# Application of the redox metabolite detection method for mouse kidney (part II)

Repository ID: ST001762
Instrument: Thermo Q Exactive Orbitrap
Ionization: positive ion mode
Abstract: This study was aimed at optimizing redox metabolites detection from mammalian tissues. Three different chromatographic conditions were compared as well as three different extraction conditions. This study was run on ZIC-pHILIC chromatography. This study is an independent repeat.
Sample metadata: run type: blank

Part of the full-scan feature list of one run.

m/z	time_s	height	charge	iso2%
74.096	404	4.6e6	-	-
127.112	407	4.8e4	-	-
448.349	407	3.4e4	-	-
250.086	408	6.8e4	-	-
74.096	410	4.9e6	-	-
239.128	413	3.9e4	-	-
131.085	413	3.4e4	-	-
170.165	414	7.6e4	-	-
147.080	414	3.8e4	-	-
98.984	419	3.5e4	-	-
270.217	420	7.2e4	-	-
74.096	425	5.2e6	-	-
210.112	428	3.4e4	-	-
168.138	431	3.8e4	-	-
391.960	431	3.7e4	-	-
74.096	435	4.8e6	-	-
109.101	435	4.6e4	-	-
174.112	437	3.4e4	-	-
321.913	438	5.9e4	-	-
185.153	441	3.9e4	-	-
137.060	441	3.5e4	-	-
526.843	444	3.6e4	-	-
212.091	446	4.4e4	-	-
257.153	449	3.8e4	-	-
504.861	450	3.6e4	-	-
115.123	452	1.7e5	-	-
74.099	452	4.3e4	-	-
340.248	455	3.6e4	-	-
222.112	458	5.5e4	-	-
482.836	458	3.4e4	-	-
130.159	467	8.9e5	-	-
104.071	467	6.3e5	-	-
521.381	467	6.2e4	-	-
191.110	467	4.9e4	-	-
200.176	467	3.6e4	-	-
244.118	468	4.3e4	-	-
221.117	468	3.4e4	-	-
257.153	479	3.4e4	-	-
229.235	485	3.8e4	-	-
128.953	488	9.5e5	-	-
